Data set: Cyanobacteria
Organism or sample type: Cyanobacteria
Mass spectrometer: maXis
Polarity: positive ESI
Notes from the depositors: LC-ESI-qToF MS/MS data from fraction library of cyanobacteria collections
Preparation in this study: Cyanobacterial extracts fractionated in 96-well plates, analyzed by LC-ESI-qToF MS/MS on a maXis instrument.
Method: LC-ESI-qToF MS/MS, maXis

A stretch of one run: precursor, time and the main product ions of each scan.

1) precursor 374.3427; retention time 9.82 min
m/z 374.340: 999; 122.098: 150; 105.069: 126; 318.214: 77; 164.991: 76; 305.153: 74; 340.684: 74; 333.271: 72; 226.949: 67; 256.257: 65; 203.060: 64; 301.173: 64; 368.224: 62; 372.152: 60; 372.346: 53

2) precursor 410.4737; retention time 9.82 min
m/z 410.470: 999; 378.247: 89; 142.058: 88; 263.068: 83; 137.094: 80; 239.089: 79; 395.383: 77; 371.750: 76; 149.101: 71; 408.378: 71; 149.128: 68; 394.399: 68; 268.298: 65; 315.151: 65; 269.110: 62; 131.032: 61; 201.164: 61; 237.206: 61; 153.042: 59; 173.132: 58; 235.214: 55; 276.027: 55

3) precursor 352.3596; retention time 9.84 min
m/z 352.356: 999; 350.184: 275; 318.179: 125; 93.071: 93; 332.331: 84; 349.194: 84; 293.288: 81; 170.152: 76; 292.263: 76; 149.138: 75; 185.163: 75; 212.200: 75; 311.301: 71; 314.286: 71; 346.913: 71; 109.097: 70; 313.286: 70; 149.019: 67; 97.063: 65; 312.323: 65; 310.346: 58; 202.887: 57

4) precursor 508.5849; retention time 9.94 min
m/z 508.581: 999; 421.227: 201; 256.265: 167; 238.258: 119; 185.190: 113; 317.221: 105; 240.062: 101; 178.032: 99; 171.116: 97; 332.095: 97; 442.346: 97; 506.283: 95; 175.980: 93; 464.531: 92; 506.390: 92; 252.097: 90; 257.302: 90; 374.879: 86; 130.989: 84; 256.312: 84; 403.310: 84; 463.318: 84

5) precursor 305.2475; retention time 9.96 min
m/z 305.246: 999; 303.101: 108; 303.134: 81; 241.158: 49; 238.909: 47; 171.896: 44; 147.120: 43; 218.138: 39; 302.127: 39; 111.121: 36; 248.197: 34; 165.985: 33; 165.127: 32; 230.864: 32; 235.905: 31; 216.917: 30; 105.067: 29; 113.061: 29; 217.104: 29; 149.004: 29; 262.169: 29; 302.868: 27

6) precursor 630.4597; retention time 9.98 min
m/z 630.452: 999; 376.230: 629; 377.235: 186; 358.220: 177; 627.372: 85; 362.924: 77; 388.236: 75; 163.123: 74; 430.914: 74; 359.221: 69; 372.235: 66; 158.961: 66; 347.178: 64; 378.228: 63; 627.424: 62; 380.263: 60; 628.416: 60; 140.050: 59; 378.945: 53; 198.139: 52; 565.115: 51; 91.059: 47

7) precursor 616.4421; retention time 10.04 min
m/z 390.244: 999; 391.246: 553; 613.348: 381; 372.233: 203; 614.347: 156; 358.216: 129; 392.243: 119; 364.191: 117; 121.101: 116; 374.262: 87; 141.069: 86; 444.186: 86; 195.100: 84; 613.401: 81; 613.442: 81; 134.078: 77; 197.101: 77; 124.076: 75; 358.244: 75; 530.237: 75; 203.151: 72; 317.111: 72

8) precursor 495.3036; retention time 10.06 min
m/z 495.298: 999; 413.268: 25; 226.953: 21; 352.066: 12; 337.078: 12; 204.962: 11; 245.111: 11; 128.922: 11; 189.872: 11; 148.109: 10; 361.244: 10; 173.056: 10; 274.010: 10; 381.804: 10; 439.291: 10; 463.771: 10; 492.795: 10; 108.082: 10; 149.103: 10; 224.083: 10; 242.296: 10; 475.208: 10

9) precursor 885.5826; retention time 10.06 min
m/z 495.298: 999; 413.264: 364; 496.302: 285; 414.268: 98; 497.302: 70; 495.565: 41; 415.278: 29; 494.560: 28; 430.913: 28; 301.138: 28; 226.951: 23; 189.021: 19; 410.469: 17; 411.478: 16; 496.566: 14; 499.347: 14; 411.310: 14; 498.290: 14; 495.208: 13; 523.605: 13; 150.153: 12; 765.554: 12

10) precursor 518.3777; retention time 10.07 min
m/z 473.315: 999; 361.193: 842; 305.128: 516; 362.194: 472; 474.318: 430; 249.063: 346; 417.255: 321; 475.320: 222; 518.381: 212; 451.375: 208; 306.129: 204; 439.763: 120; 485.292: 115; 250.884: 113; 263.245: 107; 457.334: 105; 173.034: 97; 427.281: 94; 179.154: 92; 266.260: 90; 388.068: 86; 398.766: 86

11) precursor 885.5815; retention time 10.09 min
m/z 495.298: 999; 496.301: 356; 413.265: 354; 494.563: 156; 497.302: 100; 495.567: 95; 414.266: 93; 410.463: 59; 495.379: 54; 352.904: 47; 881.524: 44; 215.091: 41; 613.304: 41; 313.225: 40; 357.168: 40; 197.985: 39; 549.301: 39; 757.559: 38; 341.107: 36; 577.387: 36; 657.935: 36; 403.486: 35

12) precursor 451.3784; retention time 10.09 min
m/z 451.377: 999; 413.265: 463; 414.273: 97; 410.255: 71; 160.097: 70; 449.332: 66; 238.258: 65; 258.210: 63; 379.759: 62; 153.020: 58; 311.139: 57; 277.209: 56; 317.175: 56; 219.091: 55; 147.081: 54; 337.840: 54; 381.207: 53; 257.258: 51; 413.336: 50; 196.107: 49; 318.190: 49; 360.376: 49

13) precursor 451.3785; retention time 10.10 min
m/z 451.378: 999; 413.267: 161; 449.325: 73; 449.362: 67; 419.249: 53; 414.272: 41; 449.201: 35; 404.207: 34; 191.002: 31; 431.308: 30; 125.141: 29; 126.053: 29; 217.865: 29; 245.103: 29; 433.344: 29; 382.456: 27; 448.345: 27; 270.242: 27; 184.087: 26; 376.369: 26; 428.848: 26; 329.049: 26

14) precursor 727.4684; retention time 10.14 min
m/z 727.464: 999; 725.518: 186; 624.310: 157; 605.277: 154; 253.164: 143; 227.124: 141; 408.898: 141; 407.274: 134; 388.236: 132; 609.467: 132; 725.572: 132; 563.371: 129; 364.742: 123; 362.139: 116; 312.208: 114; 496.818: 114; 584.372: 114; 346.218: 111; 667.456: 111; 687.952: 111; 103.075: 107; 216.917: 107

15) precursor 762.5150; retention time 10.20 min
m/z 762.509: 999; 759.523: 77; 305.092: 66; 160.984: 60; 306.090: 59; 221.005: 54; 226.955: 53; 249.148: 50; 356.257: 49; 744.492: 47; 215.158: 45; 700.499: 42; 447.294: 40; 288.201: 39; 307.083: 38; 331.221: 38; 201.153: 37; 760.598: 37; 166.120: 36; 364.170: 36; 758.543: 34; 575.698: 34

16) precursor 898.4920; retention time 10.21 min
m/z 762.507: 999; 763.508: 700; 494.571: 236; 896.542: 179; 764.518: 175; 226.949: 161; 852.483: 159; 745.503: 148; 522.588: 135; 566.708: 129; 484.308: 124; 895.648: 122; 437.233: 120; 489.345: 118; 809.545: 118; 139.085: 116; 465.346: 113; 182.809: 111; 375.904: 111; 478.333: 109; 161.012: 107; 418.869: 105

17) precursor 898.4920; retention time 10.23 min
m/z 762.507: 999; 763.519: 342; 226.949: 293; 896.540: 217; 898.503: 179; 762.376: 170; 272.182: 117; 390.244: 113; 163.108: 111; 387.113: 111; 425.215: 104; 455.325: 102; 501.196: 102; 339.033: 100; 476.942: 100; 326.249: 98; 432.362: 98; 300.145: 96; 480.229: 96; 482.377: 96; 728.411: 96; 763.712: 96

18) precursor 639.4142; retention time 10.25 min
m/z 639.410: 999; 412.227: 464; 637.531: 124; 636.461: 115; 413.228: 94; 155.110: 92; 358.184: 86; 384.220: 86; 569.307: 86; 129.987: 84; 175.083: 84; 300.244: 84; 109.101: 82; 320.159: 82; 356.262: 82; 477.446: 82; 167.069: 79; 262.839: 76; 637.412: 76; 155.073: 73; 188.048: 73; 372.241: 73

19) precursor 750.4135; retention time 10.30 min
m/z 709.380: 999; 710.384: 540; 711.382: 521; 712.383: 170; 713.386: 47; 693.347: 46; 695.346: 22; 694.354: 17; 746.845: 16; 711.485: 12; 653.314: 12; 655.317: 12; 748.837: 11

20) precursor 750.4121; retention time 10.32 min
m/z 709.383: 999; 711.383: 514; 710.386: 460; 712.385: 205; 713.388: 38; 693.348: 31; 750.405: 25; 694.359: 19; 695.349: 14

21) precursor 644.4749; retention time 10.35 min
m/z 644.470: 999; 390.244: 637; 372.237: 321; 391.249: 296; 358.217: 162; 373.241: 146; 392.253: 132; 626.455: 105; 642.421: 83; 145.104: 79; 374.231: 78; 192.082: 77; 177.125: 71; 140.058: 70; 131.085: 68; 137.040: 67; 133.100: 64; 159.119: 63; 359.216: 63; 157.102: 60; 178.069: 58; 173.136: 57

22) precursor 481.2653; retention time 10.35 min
m/z 481.264: 999; 441.304: 197; 449.255: 118; 403.394: 109; 377.234: 105; 166.085: 96; 465.339: 96; 396.140: 94; 478.276: 94; 467.376: 90; 411.219: 88; 133.102: 85; 209.040: 85; 209.118: 85; 426.349: 85; 475.309: 85; 444.249: 83; 271.139: 81; 286.033: 79; 478.395: 77; 479.200: 77; 479.339: 77

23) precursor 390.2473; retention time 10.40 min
m/z 388.355: 999; 105.070: 162; 184.893: 115; 371.224: 95; 106.075: 90; 189.147: 88; 305.155: 88; 369.222: 88; 372.249: 85; 201.077: 83; 122.095: 81; 129.989: 79; 252.869: 77; 135.091: 74; 349.272: 74; 350.269: 72; 388.289: 72; 190.084: 70; 358.297: 70; 331.190: 69; 150.063: 67; 152.066: 65

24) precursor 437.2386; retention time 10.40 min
m/z 437.236: 999; 389.372: 142; 417.370: 104; 112.041: 97; 185.887: 97; 411.215: 97; 435.348: 96; 389.339: 89; 282.312: 87; 285.306: 83; 167.005: 81; 231.003: 76; 105.071: 74; 184.038: 73; 218.097: 73; 184.985: 69; 211.091: 68; 341.346: 68; 404.739: 68; 435.305: 68; 405.336: 66; 434.294: 66

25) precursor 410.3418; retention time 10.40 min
m/z 410.339: 999; 140.053: 165; 374.087: 104; 403.215: 77; 209.046: 67; 408.190: 58; 375.081: 57; 391.070: 57; 347.314: 53; 366.367: 52; 203.012: 51; 352.818: 42

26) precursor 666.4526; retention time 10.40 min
m/z 666.451: 999; 412.222: 525; 158.965: 329; 226.949: 281; 663.438: 177; 406.246: 159; 401.953: 147; 527.999: 129; 289.162: 125; 388.255: 125; 391.242: 116; 400.299: 116; 173.083: 113; 306.868: 113; 466.980: 111; 54.899: 109; 454.294: 109; 190.101: 106; 201.168: 106; 282.269: 106; 325.057: 106; 359.723: 106

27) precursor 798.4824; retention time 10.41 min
m/z 798.478: 999; 410.342: 210; 226.947: 208; 434.264: 199; 796.515: 178; 435.270: 138; 660.801: 132; 252.875: 114; 321.204: 100; 275.135: 93; 526.843: 91; 592.823: 88; 447.299: 87; 249.915: 84; 488.869: 84; 795.534: 84; 384.260: 81; 151.103: 79; 584.401: 79; 379.224: 78; 445.786: 78; 500.862: 76

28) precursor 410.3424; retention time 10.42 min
m/z 410.340: 999; 389.258: 60; 407.157: 59; 193.153: 56; 368.402: 56; 392.086: 56; 90.977: 53; 254.987: 52; 240.902: 46; 344.261: 43; 341.122: 42; 145.102: 41; 333.181: 40; 373.090: 40; 408.350: 39; 253.005: 32

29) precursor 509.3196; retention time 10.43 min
m/z 509.314: 999; 507.328: 507; 507.809: 218; 306.900: 154; 463.486: 136; 383.204: 116; 372.840: 114; 202.038: 102; 461.893: 98; 388.873: 94; 475.274: 93; 197.111: 91; 432.267: 89; 507.225: 89; 506.460: 87; 377.989: 85; 444.992: 85; 147.081: 84; 440.263: 84; 355.811: 82; 374.911: 82; 244.125: 80

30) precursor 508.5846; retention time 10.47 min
m/z 508.579: 999; 226.949: 53; 441.304: 51; 318.171: 49; 306.885: 48; 244.974: 47; 506.352: 47; 339.307: 46; 440.982: 43; 262.107: 42; 439.267: 42; 254.281: 40; 297.131: 40; 506.529: 40; 129.988: 38; 437.227: 38; 226.074: 36; 351.980: 36; 506.300: 36; 196.132: 35; 505.313: 35; 475.234: 34

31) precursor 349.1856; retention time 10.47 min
m/z 349.182: 999; 347.164: 113; 242.761: 78; 311.145: 75; 250.846: 72; 160.134: 70; 347.255: 70; 275.065: 61; 218.169: 58; 133.865: 54; 347.128: 54

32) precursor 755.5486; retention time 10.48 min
m/z 711.377: 999; 712.381: 563; 755.543: 505; 710.382: 412; 578.510: 334; 713.382: 171; 579.514: 126; 390.246: 98; 694.335: 81; 510.485: 76; 697.354: 73; 696.350: 62; 709.386: 50; 166.066: 46; 226.946: 45; 407.272: 44; 580.509: 42; 751.438: 42; 714.462: 40; 615.740: 39; 391.241: 39; 572.727: 38

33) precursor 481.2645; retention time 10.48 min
m/z 481.259: 999; 479.305: 482; 441.295: 362; 442.299: 99; 479.353: 99; 226.949: 82; 184.887: 76; 444.312: 74; 123.122: 71; 226.149: 71; 311.195: 71; 154.085: 69; 478.273: 69; 144.034: 68; 289.147: 68; 449.739: 68; 256.160: 66; 380.926: 66; 235.133: 65; 242.284: 65; 479.251: 65; 369.090: 61

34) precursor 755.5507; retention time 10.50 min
m/z 711.380: 999; 712.380: 634; 755.545: 570; 710.381: 523; 578.511: 368; 713.382: 267; 579.514: 138; 390.243: 112; 695.342: 82; 510.486: 59; 753.412: 52; 754.019: 51; 478.216: 44; 580.519: 41; 694.356: 41; 753.516: 40; 226.950: 40; 528.501: 39; 619.402: 39; 751.412: 39; 656.317: 37; 711.472: 33

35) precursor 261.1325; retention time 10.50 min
m/z 261.130: 999; 259.116: 110; 259.238: 45; 257.070: 41; 184.225: 38; 152.157: 31; 259.083: 31; 259.275: 31; 190.894: 29; 219.881: 28

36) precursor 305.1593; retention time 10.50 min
m/z 305.156: 999; 303.139: 139; 303.101: 91; 258.770: 67; 239.914: 51; 302.158: 48; 285.807: 46; 267.151: 43

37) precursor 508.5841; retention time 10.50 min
m/z 508.580: 999; 441.298: 109; 256.304: 73; 270.316: 71; 506.459: 68; 442.302: 67; 465.366: 62; 438.237: 53; 506.390: 51; 131.089: 45; 391.204: 45; 97.104: 44; 192.854: 42; 133.089: 41; 127.036: 40; 367.182: 38; 226.952: 38; 438.287: 38; 463.250: 38; 341.188: 37; 459.219: 37; 443.386: 36

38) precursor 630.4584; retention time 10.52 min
m/z 630.458: 999; 376.229: 961; 377.231: 230; 358.218: 196; 612.442: 148; 430.914: 141; 362.924: 130; 158.967: 119; 628.448: 116; 627.373: 105; 226.952: 97; 627.336: 89; 613.443: 85; 378.228: 80; 131.084: 66; 141.069: 64; 614.455: 61; 628.523: 60; 344.211: 57; 627.525: 55; 163.062: 54; 359.224: 51

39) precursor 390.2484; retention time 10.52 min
m/z 390.243: 999; 270.035: 822; 171.122: 725; 272.152: 725; 221.144: 709; 157.089: 693; 210.031: 693; 252.252: 693; 320.858: 693; 232.115: 677; 321.193: 677; 189.128: 644; 387.223: 644; 158.963: 628; 388.209: 628; 283.169: 612; 388.320: 612; 167.035: 596; 220.954: 564; 371.227: 419

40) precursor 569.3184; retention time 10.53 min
m/z 569.317: 999; 226.951: 395; 430.912: 191; 362.923: 189; 294.933: 164; 566.594: 160; 522.571: 132; 567.406: 128; 153.092: 113; 366.180: 108; 169.056: 104; 553.400: 102; 565.394: 102; 432.921: 100; 257.153: 94; 201.091: 91; 390.240: 87; 415.316: 87; 457.903: 87; 188.051: 83; 291.140: 83; 183.062: 81

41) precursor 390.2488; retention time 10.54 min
m/z 372.234: 999; 252.876: 559; 387.196: 524; 371.225: 468; 387.719: 461; 388.229: 454; 122.096: 412; 241.102: 412; 245.111: 398; 167.037: 384; 347.261: 356; 331.199: 342; 60.027: 314; 97.010: 307; 360.224: 307; 223.925: 300; 179.066: 293; 388.303: 286; 133.082: 280; 375.106: 280; 138.035: 272; 150.092: 272

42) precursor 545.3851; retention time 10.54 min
m/z 545.382: 999; 487.331: 288; 488.341: 152; 503.242: 141; 481.264: 123; 542.858: 110; 184.899: 108; 147.120: 98; 443.833: 98; 482.359: 97; 170.061: 95; 233.183: 95; 173.079: 91; 508.296: 91; 540.959: 91; 247.129: 89; 175.146: 87; 414.360: 87; 413.278: 85; 184.170: 84; 542.307: 84; 177.122: 82

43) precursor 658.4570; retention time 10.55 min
m/z 502.334: 999; 406.239: 915; 266.121: 425; 404.230: 263; 178.070: 249; 503.331: 205; 388.227: 183; 241.158: 166; 407.243: 166; 504.342: 166; 125.096: 165; 267.120: 155; 141.035: 152; 376.226: 142; 655.419: 132; 186.128: 122; 588.790: 122; 649.451: 120; 169.122: 118; 422.265: 114; 185.058: 110; 656.452: 108

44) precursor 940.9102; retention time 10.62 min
m/z 522.598: 999; 523.601: 303; 226.951: 140; 524.610: 98; 362.927: 81; 441.297: 77; 702.874: 64; 414.236: 46; 819.399: 45; 938.702: 44; 301.091: 43; 432.053: 42; 524.820: 42; 129.984: 41; 239.970: 41; 513.341: 40; 669.443: 40; 840.562: 40; 540.906: 39; 198.134: 38; 256.092: 38; 315.194: 38

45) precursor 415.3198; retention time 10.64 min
m/z 415.319: 999; 413.270: 170; 413.329: 80; 169.048: 75; 349.189: 71; 138.085: 69; 293.175: 66; 363.371: 64; 350.184: 61; 338.335: 60; 335.343: 55; 237.222: 53; 167.028: 52; 294.138: 52; 250.876: 50; 163.078: 48; 301.906: 46; 149.031: 45; 376.361: 41

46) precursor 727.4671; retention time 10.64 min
m/z 727.462: 999; 725.443: 183; 592.840: 141; 723.558: 130; 280.173: 113; 472.255: 113; 657.372: 106; 186.107: 99; 255.913: 96; 409.772: 96; 458.376: 94; 580.487: 94; 430.903: 89; 716.276: 89; 724.894: 86; 226.953: 84; 314.961: 84; 723.492: 84; 222.953: 81; 265.957: 79; 107.963: 77; 175.131: 77

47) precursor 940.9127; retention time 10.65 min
m/z 522.599: 999; 523.601: 381; 226.950: 177; 524.603: 113; 438.501: 87; 362.924: 74; 462.225: 73; 158.961: 71; 666.459: 67; 938.083: 67; 430.928: 65; 662.468: 63; 107.982: 61; 634.407: 61; 344.265: 59; 556.308: 59; 260.146: 58; 899.493: 58; 365.043: 57; 200.965: 55; 412.240: 55; 483.349: 55

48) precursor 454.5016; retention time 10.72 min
m/z 179.107: 999; 454.499: 503; 320.866: 381; 128.166: 366; 315.173: 359; 407.183: 351; 184.885: 343; 369.132: 343; 171.004: 336; 180.114: 336; 95.082: 328; 226.247: 320; 391.923: 320; 438.344: 320; 289.116: 313; 332.058: 313; 452.363: 305; 161.029: 297; 249.917: 297; 316.164: 297; 452.512: 297; 175.011: 290

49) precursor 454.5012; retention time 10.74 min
m/z 454.499: 999; 179.108: 378; 184.885: 240; 407.461: 187; 338.307: 183; 388.363: 183; 437.491: 183; 433.222: 179; 241.031: 175; 226.254: 168; 284.297: 168; 339.861: 160; 436.354: 160; 413.271: 156; 435.350: 156; 203.937: 153; 385.231: 153; 436.491: 149; 207.121: 145; 384.290: 145; 201.088: 141; 451.222: 141

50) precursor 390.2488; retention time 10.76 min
m/z 388.353: 999; 184.889: 33; 320.862: 15; 356.214: 14; 388.195: 14; 388.279: 14; 371.222: 13; 99.031: 12; 252.882: 12; 222.098: 12; 384.001: 12; 137.912: 11; 161.166: 11; 379.242: 11; 133.081: 11; 332.182: 10

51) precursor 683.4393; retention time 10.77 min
m/z 683.429: 999; 140.051: 163; 428.220: 144; 681.476: 138; 619.453: 113; 409.054: 98; 446.239: 95; 427.053: 82; 551.372: 80; 320.861: 78; 157.081: 74; 429.221: 72; 613.343: 66; 265.981: 64; 159.116: 62; 398.734: 62; 253.004: 61; 425.221: 61; 433.272: 59; 680.408: 58; 584.362: 57; 646.928: 57

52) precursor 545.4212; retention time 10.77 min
m/z 205.119: 999; 545.414: 888; 267.118: 446; 223.126: 290; 206.121: 231; 543.407: 114; 441.287: 110; 224.136: 109; 269.118: 98; 405.274: 80; 111.089: 75; 537.908: 75; 463.656: 70; 105.069: 68; 362.850: 68; 442.312: 64; 152.063: 63; 135.110: 61; 129.053: 60; 195.767: 60; 247.162: 60; 314.031: 60

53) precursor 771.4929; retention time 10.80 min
m/z 771.484: 999; 226.950: 462; 430.911: 276; 498.906: 168; 754.750: 151; 227.953: 139; 566.891: 127; 158.967: 111; 489.321: 108; 567.920: 105; 674.454: 105; 198.105: 95; 525.837: 95; 401.932: 92; 211.056: 90; 338.092: 90; 703.457: 90; 769.461: 90; 154.063: 84; 298.966: 84; 362.911: 82; 186.126: 81

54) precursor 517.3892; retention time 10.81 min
m/z 239.090: 999; 517.385: 551; 177.090: 245; 107.047: 154; 240.093: 125; 221.077: 70; 515.366: 67; 441.294: 51; 226.952: 47; 477.302: 45; 238.085: 44; 178.094: 40; 239.057: 35; 125.063: 33; 482.291: 32; 133.088: 31; 243.937: 31; 127.074: 30; 330.841: 30; 399.265: 29; 515.412: 28; 158.961: 27

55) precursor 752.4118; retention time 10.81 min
m/z 709.382: 999; 711.380: 613; 710.382: 490; 712.383: 251; 693.349: 139; 186.122: 78; 749.526: 78; 713.388: 77; 184.890: 76; 750.520: 75; 694.356: 70; 226.960: 58; 714.142: 52; 280.160: 49; 748.863: 46; 418.765: 46; 723.282: 46; 749.955: 45; 287.189: 43; 315.195: 41; 717.966: 41; 389.247: 39

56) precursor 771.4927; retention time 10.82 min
m/z 771.488: 999; 226.951: 468; 430.913: 365; 158.964: 280; 498.906: 247; 566.877: 210; 634.876: 148; 769.535: 130; 499.911: 124; 362.922: 122; 614.884: 122; 751.492: 122; 312.187: 117; 768.269: 117; 769.840: 115; 339.277: 113; 769.458: 113; 123.972: 111; 497.306: 111; 402.257: 109; 702.864: 109; 216.917: 105

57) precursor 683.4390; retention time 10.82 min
m/z 683.431: 999; 428.220: 221; 252.999: 125; 429.229: 100; 663.458: 94; 409.061: 87; 430.226: 83; 619.388: 82; 342.226: 75; 411.062: 73; 613.328: 69; 480.304: 62; 541.339: 59; 217.040: 58; 97.008: 57; 517.343: 57; 148.088: 55; 203.129: 55; 458.380: 54; 140.056: 52; 200.954: 52; 459.295: 52

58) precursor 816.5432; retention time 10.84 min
m/z 226.949: 999; 186.127: 747; 814.506: 747; 619.404: 666; 813.586: 650; 814.571: 642; 644.504: 609; 362.929: 593; 709.475: 568; 505.349: 487; 773.907: 487; 430.918: 479; 692.413: 463; 608.947: 455; 361.103: 439; 802.046: 439; 133.083: 431; 303.763: 431; 409.789: 431; 607.401: 414; 757.008: 414; 564.284: 406

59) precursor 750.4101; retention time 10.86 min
m/z 709.382: 999; 710.385: 706; 711.381: 388; 712.380: 260; 746.853: 171; 693.354: 165; 747.857: 164; 713.394: 100; 746.529: 92; 226.952: 62; 747.517: 62; 693.832: 57; 632.430: 56; 273.181: 54; 625.445: 54; 750.400: 53; 476.334: 52; 158.965: 51; 430.930: 51; 236.144: 50; 317.278: 49; 467.204: 48

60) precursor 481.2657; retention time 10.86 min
m/z 481.262: 999; 441.296: 282; 442.300: 176; 133.105: 77; 317.119: 76; 479.318: 76; 342.281: 72; 197.979: 70; 272.971: 67; 478.390: 67; 257.310: 66; 228.906: 63; 155.100: 62; 226.950: 62; 479.432: 62; 357.390: 60; 149.034: 59; 343.210: 58; 362.916: 56; 439.297: 56; 127.002: 55; 127.148: 55
